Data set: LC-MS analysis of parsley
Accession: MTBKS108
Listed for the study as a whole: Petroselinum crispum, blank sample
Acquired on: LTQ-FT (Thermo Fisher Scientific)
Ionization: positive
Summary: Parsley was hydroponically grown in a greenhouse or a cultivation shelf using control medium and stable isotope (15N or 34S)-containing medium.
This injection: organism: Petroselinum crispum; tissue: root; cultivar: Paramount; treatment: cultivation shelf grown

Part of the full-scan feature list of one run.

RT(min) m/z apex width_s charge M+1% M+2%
48.57 301.0702 3.8e4 9 - - -
48.60 464.2488 4.2e4 11 - - -
48.63 552.8717 3.5e4 20 - - -
48.66 665.1719 3.9e4 14 - - -
48.69 565.1189 6.8e4 14 - - -
48.69 691.1870 4.1e4 16 1 30 -
48.69 502.6210 3.2e4 27 - - -
48.72 502.6262 3.5e4 32 - - -
48.75 301.0706 7.6e4 20 1 18 -
48.75 691.1115 5.1e4 20 - - -
48.75 502.6327 3.3e4 16 - - -
48.75 1382.1683 3.0e4 18 - - -
48.77 1109.2992 4.0e4 16 1 44 -
48.77 551.1396 3.7e4 16 1 29 -
48.77 789.8454 3.6e4 14 - - -
48.80 614.3398 6.8e4 10 - - -
48.80 552.9074 5.9e4 9 - - -
48.80 502.6443 4.0e4 14 - - -
48.80 712.3229 3.5e4 15 - - -
48.80 1382.1979 2.9e4 13 - - -
48.84 171.0761 4.3e4 29 - - -
48.84 429.1391 3.5e4 16 - - -
48.87 502.6369 4.2e4 13 - - -
48.93 614.3173 6.0e4 34 - - -
48.93 522.2908 4.8e4 17 1 26 -
48.96 937.2769 7.6e4 14 1 60 22
48.96 691.0824 3.5e4 11 - - -
49.02 540.1934 3.7e4 35 2 76 -
49.05 590.2805 1.1e5 14 1 31 -
49.08 183.0855 3.9e4 23 - - -
49.11 573.2540 6.8e4 14 1 25 -
49.11 552.8928 5.5e4 9 - - -
49.14 525.1770 6.7e4 16 2 59 -
49.14 789.8413 3.2e4 34 - - -
49.14 1382.1760 3.1e4 27 - - -
49.14 810.3031 2.9e4 12 2 90 -
49.16 370.6380 5.5e4 5 2 28 -
49.16 552.9159 4.2e4 10 - - -
49.19 614.3311 6.6e4 15 - - -
49.19 524.1685 6.5e4 21 2 43 -
49.19 552.8986 6.0e4 41 - - -
49.19 740.2697 4.7e4 12 1 48 -
49.22 370.6383 6.9e4 6 2 23 -
49.22 437.1718 5.4e4 42 - - -
49.22 892.2549 4.5e4 15 2 89 -
49.22 171.0762 3.9e4 18 - - -
49.22 271.0599 3.0e4 12 - - -
49.22 394.9332 2.9e4 49 - - -
49.25 1473.3082 8.3e4 17 1 67 34
49.25 691.1126 5.6e4 22 - - -
49.25 789.8283 2.9e4 6 - - -
49.29 584.2545 4.7e4 10 1 28 -
49.29 502.6318 4.1e4 22 - - -
49.32 614.3458 6.3e4 12 - - -
49.32 552.9116 5.2e4 13 - - -
49.32 183.0860 4.8e4 43 - - -
49.32 271.0600 3.3e4 15 - - -
49.32 789.8675 3.0e4 12 - - -
49.32 502.6481 2.9e4 15 - - -
49.35 871.3383 4.0e4 15 1 51 -
49.38 607.1658 4.0e4 11 1 29 -
49.38 502.6515 3.1e4 21 - - -
49.45 761.2291 3.6e4 13 1 37 -
49.45 171.0756 3.4e4 9 - - -
49.53 565.1550 6.8e4 110 - - -
49.56 646.1975 7.8e4 19 1 33 -
49.56 614.3114 5.5e4 11 - - -
49.56 552.8835 5.0e4 19 - - -
49.56 691.0970 4.9e4 11 - - -
49.56 502.6229 3.3e4 15 - - -
49.60 873.3368 6.0e4 24 1 51 -
49.66 171.0763 3.8e4 11 - - -
49.69 772.3538 6.7e4 27 1 46 -
49.69 437.6734 6.1e4 17 2 30 -
49.69 689.2952 5.8e4 20 1 40 15
49.69 614.3298 5.7e4 15 - - -
49.69 552.8985 5.1e4 15 - - -
49.69 691.1178 4.5e4 14 - - -
49.69 541.2430 3.2e4 24 - - -
49.73 777.3093 5.2e4 22 1 42 -
49.79 692.2908 9.4e4 13 1 37 -
49.79 849.2957 7.6e4 20 1 51 14
49.79 579.2071 3.9e4 16 1 28 -
49.82 553.1551 9.4e4 18 1 28 -
49.82 614.3417 5.3e4 7 - - -
49.82 552.9085 4.5e4 18 - - -
49.82 171.0763 3.6e4 12 - - -
49.82 873.2966 3.0e4 26 1 54 -
49.85 472.0695 6.7e4 18 1 29 -
49.87 502.6324 3.4e4 16 - - -
49.87 437.6737 3.2e4 20 - - -
49.93 183.0861 4.4e4 32 - - -
49.93 879.3435 4.4e4 24 1 51 -
49.93 1127.2882 3.1e4 13 1 83 30
49.96 869.3057 6.5e4 18 1 37 -
49.96 614.3038 6.0e4 7 - - -
49.96 552.8748 4.9e4 7 - - -
49.96 502.6131 3.3e4 33 - - -
49.99 271.0599 7.0e4 10 1 19 -
50.03 1255.2616 5.7e4 16 1 67 23
50.06 436.1639 3.9e4 27 - - -
50.10 704.2545 1.0e5 16 1 32 -
50.10 1205.3334 5.5e4 14 1 74 28
50.10 171.0763 3.2e4 14 - - -
50.10 356.6647 3.1e4 10 - - -
50.10 171.0759 3.1e4 35 - - -
50.13 767.1663 5.7e4 54 1 38 -
50.16 614.2823 4.6e4 11 - - -
50.16 691.0686 3.8e4 20 - - -
50.20 552.8570 3.8e4 16 - - -
50.23 823.2283 2.9e4 30 - - -
50.26 614.3010 5.1e4 18 - - -
50.26 552.8732 4.4e4 18 - - -
50.26 691.0849 4.2e4 24 - - -
50.29 572.2545 7.5e4 18 1 21 -
50.29 552.8663 3.9e4 13 - - -
50.32 587.1967 3.2e4 17 1 34 -
50.35 763.2439 4.8e4 16 1 43 14
50.35 171.0759 3.2e4 67 - - -
50.39 584.2633 3.7e4 14 1 25 -
50.45 614.3361 3.8e4 10 - - -
50.45 552.9037 3.6e4 12 - - -
50.52 614.3263 5.0e4 14 - - -
50.55 512.2700 7.4e4 14 1 24 -
50.55 436.1640 4.1e4 28 - - -
50.59 525.1963 9.9e4 14 1 23 -
50.59 183.0862 5.2e4 16 - - -
50.59 356.6645 3.0e4 12 - - -
50.66 614.2894 4.5e4 10 - - -
50.66 614.3035 4.3e4 24 - - -
50.66 691.0734 4.0e4 14 - - -
50.66 552.8630 3.9e4 16 - - -
50.69 801.1877 8.1e4 16 1 39 11
50.69 659.2543 6.8e4 20 1 36 -
50.69 676.2813 5.0e4 16 - - -
50.69 614.3093 4.5e4 32 - - -
50.69 845.2987 3.1e4 12 - - -
50.75 551.1760 1.1e5 16 1 28 -
50.75 367.1386 7.9e4 14 1 20 -
50.75 763.2447 5.1e4 16 1 45 -
50.79 183.0861 5.7e4 25 - - -
50.79 677.2822 4.7e4 18 - - -
50.79 568.2022 3.5e4 18 - - -
50.82 1323.4507 4.9e4 12 1 82 -
50.82 691.1025 4.8e4 27 - - -
50.82 313.0917 3.5e4 16 - - -
50.82 653.2428 3.0e4 16 1 28 -
50.82 789.8262 2.9e4 14 - - -
50.85 623.2124 8.4e4 35 1 42 -
50.85 552.8834 4.7e4 22 - - -
50.85 686.2595 3.5e4 14 2 48 -
50.88 171.0764 3.3e4 30 - - -
50.88 502.6209 3.0e4 57 - - -
50.88 1107.9011 3.0e4 23 1 51 -
50.92 694.3120 1.0e5 14 1 34 -
50.92 502.6339 4.0e4 25 - - -
50.92 789.8391 3.9e4 31 - - -
50.92 777.1874 3.8e4 18 1 42 -
50.92 394.9287 2.9e4 27 - - -
50.95 910.3499 1.2e5 39 1 54 -
50.95 883.3299 1.0e5 14 2 88 -
50.95 614.3261 7.1e4 33 - - -
50.95 428.1667 6.9e4 16 2 47 -
50.95 552.8922 6.2e4 31 - - -
50.95 691.1164 6.0e4 23 - - -
50.95 1382.1734 3.0e4 41 - - -
50.98 549.1239 1.2e5 18 1 30 -
50.98 183.0862 5.7e4 8 - - -
50.98 846.3035 4.0e4 21 1 50 -
50.98 437.6541 3.5e4 12 - - -
51.02 857.3026 7.4e4 33 1 51 16
51.05 845.3021 7.5e4 27 1 71 26
51.05 171.0762 3.2e4 33 - - -
51.08 614.3400 6.5e4 15 - - -
51.08 552.9077 5.8e4 14 - - -
51.08 691.1309 5.6e4 17 - - -
51.08 549.1602 4.1e4 15 - - -
51.08 502.6421 3.6e4 20 - - -
51.08 520.1167 3.4e4 15 - - -
51.08 394.9336 3.0e4 27 - - -
51.11 183.0861 6.2e4 23 - - -
51.11 688.2367 4.1e4 19 - - -
51.11 624.2157 3.7e4 11 - - -
51.11 681.3167 3.2e4 11 - - -
51.14 1323.4508 6.4e4 11 1 76 35
51.14 614.3148 6.1e4 41 - - -
51.14 552.8844 5.6e4 21 - - -
51.14 690.2663 4.4e4 13 - - -
51.14 311.1277 4.0e4 13 - - -
51.14 313.0917 3.8e4 15 - - -
51.21 502.6265 3.6e4 17 - - -
51.21 443.1548 3.5e4 15 - - -
51.24 460.1812 1.0e5 21 1 26 -
51.24 566.2530 3.4e4 11 1 28 -
51.27 585.1815 3.5e4 17 1 32 -
51.27 772.2962 3.3e4 18 1 49 -
51.27 459.1495 3.1e4 19 - - -
51.30 857.2137 4.6e4 15 1 44 -
51.30 588.1920 3.6e4 11 - - -
51.37 436.1638 8.0e4 62 2 44 -
51.40 437.6734 5.0e4 16 - - -
51.40 183.0858 4.6e4 26 - - -
51.40 520.0902 4.2e4 26 1 22 -
51.43 614.2854 5.0e4 12 - - -
51.43 552.8585 4.4e4 10 - - -
51.43 691.0685 3.9e4 12 - - -
51.43 586.2789 3.6e4 20 1 27 -
51.43 847.2288 3.5e4 18 1 49 -
51.43 502.6002 2.9e4 6 - - -
51.47 924.3277 2.9e4 16 1 44 -
51.50 710.3062 7.6e4 28 1 38 -
51.50 552.8671 3.0e4 22 - - -
51.54 614.2951 3.9e4 18 - - -
51.54 691.0827 3.2e4 12 - - -
51.54 519.1644 3.1e4 16 1 30 -
51.61 935.3175 1.0e5 14 1 46 13
51.64 614.3033 4.6e4 20 - - -
51.70 693.1653 9.0e4 18 1 33 -
51.70 183.0863 4.8e4 18 - - -
51.73 552.8754 3.6e4 20 - - -
51.76 687.2721 5.8e4 13 1 34 -
51.76 344.1398 5.0e4 11 2 46 -
51.76 691.1018 3.7e4 25 - - -
51.80 614.3172 5.2e4 18 - - -
51.80 552.8879 4.6e4 28 - - -
51.80 694.3107 4.2e4 14 1 39 -
51.83 666.3158 3.4e4 14 1 28 -
51.86 691.0900 3.7e4 23 - - -
51.90 742.2840 4.8e4 14 1 41 -
51.90 436.6657 3.0e4 23 - - -
51.93 614.2956 4.6e4 10 - - -
51.93 552.8666 3.9e4 10 - - -
51.93 691.0775 3.7e4 12 - - -
51.96 871.3209 7.8e4 32 1 45 -
51.96 687.2274 2.9e4 19 1 39 -
51.99 598.2699 1.2e5 15 1 27 -
51.99 425.0923 5.2e4 15 1 18 -
52.09 614.3070 4.5e4 34 - - -
52.09 552.8776 4.1e4 21 - - -
52.12 452.1771 6.1e4 20 2 40 -
52.12 579.1704 3.3e4 15 - - -
52.12 481.1337 3.0e4 70 - - -
52.15 183.0860 5.4e4 53 - - -
52.15 438.1696 3.6e4 21 - - -
52.18 873.3364 1.4e5 15 1 46 8
52.18 709.2486 9.1e4 15 1 37 9
52.18 614.3280 4.8e4 9 - - -
52.18 445.1692 4.5e4 25 2 48 -
52.18 691.1187 4.1e4 19 - - -
52.18 552.8964 4.0e4 9 - - -
52.24 712.3220 4.8e4 13 1 20 -
52.27 356.6645 6.7e4 13 2 28 -
52.27 691.1033 4.2e4 22 - - -
52.30 529.2574 7.3e4 14 1 29 -
52.30 614.3123 5.3e4 11 - - -
52.30 710.3059 4.3e4 17 1 34 -
52.34 552.9025 4.0e4 10 - - -
52.34 827.2021 3.5e4 17 1 45 -
52.40 476.1757 4.8e4 19 1 28 -
52.50 614.2943 3.9e4 12 - - -
52.60 709.2484 1.2e5 16 1 39 10
52.60 552.8723 4.1e4 14 - - -
52.60 691.0822 4.0e4 24 - - -
52.63 614.3047 4.7e4 26 - - -
52.67 849.2440 7.5e4 18 1 40 14
52.67 614.2744 3.3e4 12 - - -
52.67 552.8478 3.0e4 14 - - -
52.70 679.2379 1.2e5 17 1 34 10
52.74 685.2566 5.5e4 22 - - -
52.74 183.0860 5.2e4 30 - - -
52.74 552.8787 3.5e4 20 - - -
52.74 691.0945 3.5e4 18 - - -
52.74 578.3583 2.9e4 10 1 36 -
52.84 511.1209 4.6e4 18 1 24 8
52.84 691.0724 3.9e4 14 - - -
52.84 552.8636 3.8e4 16 - - -
52.87 566.2525 8.4e4 14 1 24 -
52.87 495.1469 4.1e4 20 1 33 -
52.90 614.2875 4.6e4 18 - - -
52.97 614.3376 3.8e4 19 - - -
52.97 552.9081 3.1e4 8 - - -
53.00 614.3142 4.8e4 14 - - -
53.00 552.8850 4.0e4 17 - - -
53.00 691.1006 3.9e4 14 - - -
53.06 1238.7972 1.1e5 12 3 190 -
53.06 679.2381 8.5e4 16 1 39 8
53.06 929.8505 5.2e4 14 2 93 -
53.06 485.2377 4.2e4 16 1 23 -
53.06 929.5997 3.7e4 12 2 119 -
53.09 183.0860 4.8e4 17 - - -
53.09 614.3422 4.8e4 10 - - -
53.09 552.9078 4.2e4 20 - - -
53.09 691.1301 3.9e4 16 - - -
53.13 1021.3179 1.1e5 16 1 49 20
53.16 614.3005 5.1e4 14 - - -
53.16 552.8729 4.7e4 10 - - -
53.16 348.6670 4.2e4 8 2 26 -
53.20 602.2073 9.7e4 18 1 33 -
53.20 614.3501 4.1e4 8 - - -
53.20 552.9166 3.5e4 12 - - -
53.23 453.1388 1.3e5 16 1 20 -
53.23 183.0862 5.6e4 26 - - -
53.23 856.3016 2.9e4 16 1 49 -
53.26 635.1602 6.7e4 18 1 41 -
53.26 653.2223 5.3e4 16 1 36 -
53.26 344.1398 5.2e4 12 2 35 -
53.26 839.2749 3.7e4 16 1 44 -
53.26 687.2722 3.3e4 12 1 35 -
53.26 614.3330 3.0e4 10 - - -
53.29 919.2650 6.3e4 18 1 56 18
53.29 614.3234 4.9e4 24 - - -
53.29 552.8930 4.2e4 46 - - -
53.33 452.1770 8.4e4 37 2 45 -
53.33 434.7112 3.4e4 12 - - -
53.40 479.1543 4.5e4 18 1 26 -
53.40 551.3071 4.2e4 22 1 29 -
53.43 669.2618 3.4e4 16 1 36 -
53.47 745.2330 7.5e4 14 1 30 10
53.57 183.0861 5.2e4 8 - - -
53.63 805.2183 1.3e5 17 1 32 11
53.63 845.2648 7.3e4 15 1 46 10
53.63 614.3413 3.2e4 9 - - -
53.67 552.8830 4.5e4 34 - - -
53.75 1038.5324 8.4e4 13 2 101 -
53.75 974.5323 5.9e4 11 1 44 21
53.75 614.3137 5.6e4 44 - - -
53.75 183.0860 5.5e4 22 - - -
53.75 633.3996 5.0e4 13 1 33 -
53.75 501.1344 4.9e4 15 - - -
53.75 691.0985 4.6e4 36 - - -
53.75 429.1744 4.5e4 9 2 30 -
53.75 958.0074 4.2e4 13 1 35 -
53.75 1146.5189 3.7e4 13 2 93 -
53.79 607.7556 7.2e4 19 2 69 -
53.79 795.4517 4.8e4 15 1 42 -
53.82 552.8967 3.4e4 17 - - -
53.82 900.4378 2.9e4 13 2 78 -
53.86 341.1615 3.8e4 13 2 25 -
53.89 614.3250 4.8e4 21 - - -
53.89 691.1105 3.9e4 24 - - -
53.89 859.2804 3.8e4 17 1 35 -
53.92 183.0862 5.2e4 10 - - -
53.96 709.3637 3.2e4 13 1 38 -
53.99 547.3123 3.3e4 13 1 38 -
54.03 614.3398 3.8e4 20 - - -
54.03 552.9045 3.6e4 30 - - -
54.06 745.2329 1.2e5 15 1 40 10
54.10 183.0862 4.9e4 13 - - -
54.18 803.2535 3.5e4 15 1 47 -
54.22 183.0858 4.8e4 20 - - -
54.25 665.1706 4.6e4 15 1 30 -
54.28 651.2853 5.6e4 16 1 36 10
54.28 614.3302 3.8e4 22 - - -
54.28 691.1193 3.3e4 20 - - -
54.32 552.8978 3.6e4 25 - - -
54.39 678.3163 5.5e4 12 1 36 -
54.39 614.3158 3.7e4 12 - - -
54.39 691.1017 3.2e4 14 - - -
54.42 414.2383 1.2e5 14 1 29 -
54.42 845.2645 7.2e4 16 1 44 14
54.52 742.2841 1.3e5 14 1 39 9
54.55 183.0862 4.4e4 8 - - -
54.55 614.3518 3.7e4 14 - - -
54.55 552.9157 3.2e4 10 - - -
54.59 774.3104 9.4e4 12 1 43 11
54.59 614.3427 3.9e4 10 - - -
54.69 582.2476 4.6e4 14 1 23 -
54.69 614.3309 4.2e4 8 - - -
54.69 552.8959 3.7e4 8 - - -
54.72 414.1213 4.0e4 18 1 20 -
54.75 669.2171 1.0e5 16 1 36 6
54.75 691.1005 3.6e4 22 - - -
54.82 814.2993 1.0e5 20 1 37 10
54.82 436.1639 8.6e4 38 2 48 -
54.82 552.8858 3.9e4 22 - - -
54.88 183.0860 4.6e4 61 - - -
54.88 614.3151 4.6e4 22 - - -
54.88 730.3324 3.4e4 24 1 35 -
54.88 611.2808 3.4e4 14 - - -
54.95 614.2894 4.0e4 16 - - -
54.95 552.8623 3.4e4 12 - - -
54.98 538.2577 3.2e4 26 1 35 -
55.02 816.3153 6.3e4 40 1 43 13
55.05 1005.2652 8.0e4 16 1 55 19
55.05 552.8943 3.3e4 8 - - -
55.05 691.1129 3.3e4 27 - - -
55.19 183.0862 4.0e4 31 - - -
55.22 747.2486 1.2e5 14 1 42 10
55.22 710.3058 4.7e4 14 1 33 -
55.26 714.2899 6.3e4 16 1 30 -
55.26 582.2476 3.3e4 14 1 35 -
55.29 831.2333 5.6e4 16 1 45 14
55.32 611.2807 4.1e4 21 1 40 -
55.36 614.3332 3.8e4 37 - - -
55.36 183.0855 3.6e4 6 - - -
55.46 614.3436 3.6e4 8 - - -
55.46 552.9101 3.2e4 19 - - -
55.46 691.1327 2.9e4 8 - - -
55.53 857.3005 1.4e5 23 1 43 11
55.57 708.2904 3.3e4 15 1 40 -
